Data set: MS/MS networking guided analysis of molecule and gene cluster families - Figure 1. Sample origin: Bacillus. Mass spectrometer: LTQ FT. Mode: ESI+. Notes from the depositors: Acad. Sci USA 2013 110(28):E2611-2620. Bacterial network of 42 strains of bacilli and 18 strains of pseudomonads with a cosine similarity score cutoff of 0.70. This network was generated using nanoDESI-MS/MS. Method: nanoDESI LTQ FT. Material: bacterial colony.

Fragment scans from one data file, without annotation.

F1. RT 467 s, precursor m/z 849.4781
Peak m/z     abundance
=========================
831.4484     999
552.4531     994
832.4878     822
830.3844     579
813.4723     309
632.3920     267
424.4166     266
686.9318     218
689.3663     178
355.3938     164
720.4408     159
805.3365     157
804.2933     139
806.5074     123
819.3164     121
535.2924     120
814.6425     119
778.4454     113

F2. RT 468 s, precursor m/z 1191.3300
Peak m/z     abundance
=========================
1131.3207    999
1029.3159    419
1132.3180    213
867.2545     212
1011.2898    139
1071.2588    85
1030.3184    83
849.3992     71
705.2933     67
1173.3746    52
868.3431     45
969.3888     41

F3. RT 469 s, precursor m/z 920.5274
Peak m/z     abundance
=========================
903.5487     999
902.4929     834
875.5431     819
792.4597     736
876.6149     669
901.3649     340
774.4629     332
623.3225     306
609.3076     291
858.4946     272
746.4513     191
874.5309     135
791.5365     128
555.3570     119
775.4834     117
904.6776     115
884.4166     110
646.4353     103

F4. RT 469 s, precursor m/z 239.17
Peak m/z     abundance
=========================
221.1363     999
220.1362     701
195.1630     694
222.2620     417
193.1409     272
194.1511     213
192.1274     181
167.1206     164
179.2039     152
177.0331     113
151.1755     105
196.2534     90
197.1647     84
126.1576     77
152.1543     74
166.1767     73
130.1454     73
204.2541     69

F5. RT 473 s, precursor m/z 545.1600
Peak m/z     abundance
=========================
526.2221     999
527.2590     930
365.2162     678
528.2969     617
535.0701     377
427.4485     241
383.2878     236
430.2815     216
417.3732     207
397.1787     193
428.3514     185
382.2053     174
500.2614     164
398.3050     149
429.2411     146
510.3119     133
535.7638     133
508.3557     129

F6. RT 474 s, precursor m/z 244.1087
Peak m/z     abundance
=========================
228.1222     999
229.0854     798
129.1466     596
227.0837     481
147.0320     231
199.0576     178
200.2468     132
187.1036     110
236.1707     102
217.8731     94
211.2328     93
175.1214     92
148.1279     85
236.8308     84
210.2036     73
158.1680     64
116.1538     60
205.2373     59

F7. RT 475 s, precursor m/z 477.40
Peak m/z     abundance
=========================
458.2754     999
459.3049     944
305.2889     707
365.2846     659
460.2584     618
387.1417     436
467.5664     385
434.3435     255
468.5366     227
348.2696     194
359.2777     187
461.2770     186
330.1732     172
329.1128     165
363.1921     163
364.2296     152
360.2357     149
416.2448     145

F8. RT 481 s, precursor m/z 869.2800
Peak m/z     abundance
=========================
850.4084     999
851.4182     937
808.1261     884
706.3552     777
527.2808     483
809.2443     483
852.5317     337
705.3083     296
825.3921     296
777.9071     255
707.4656     238
849.6497     224
806.5961     168
780.5302     162
838.5483     161
689.2379     159
544.3372     159
748.8389     147

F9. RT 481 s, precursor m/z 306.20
Peak m/z     abundance
=========================
288.1722     999
287.1706     802
246.1604     327
118.1470     299
289.2856     280
262.1800     279
245.1775     210
162.0774     197
296.3407     195
174.0482     192
188.2234     168
140.1661     155
297.2844     127
204.1579     127
216.1221     116
260.1588     113
217.1341     109
261.1590     109

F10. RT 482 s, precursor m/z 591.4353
Peak m/z     abundance
=========================
572.3499     999
573.3034     736
574.2885     350
249.1849     265
444.2722     232
581.6103     190
547.2933     177
546.2031     176
462.2718     166
478.3026     166
477.2068     155
248.1903     146
473.4152     133
461.4135     130
582.4015     128
428.3592     122
555.3965     120
554.3413     119

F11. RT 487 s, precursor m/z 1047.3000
Peak m/z     abundance
=========================
1028.3196    999
1029.6774    523
999.5878     277
919.4237     219
958.4718     185
899.3582     175
851.3955     166
1030.5956    166
956.7588     165
931.4291     157
630.8680     154
1037.7574    151
985.1788     130
1019.5203    126
784.7733     120
932.4955     119
1015.1710    111
948.3297     107

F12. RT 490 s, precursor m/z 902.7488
Peak m/z     abundance
=========================
883.4579     999
884.5156     900
885.4528     669
857.5884     619
858.4655     408
774.4349     311
856.5682     214
773.3973     202
840.5795     202
859.5999     195
727.3896     180
755.4359     176
631.3583     169
645.6528     165
839.3817     149
787.2937     140
772.3250     128
812.7755     125
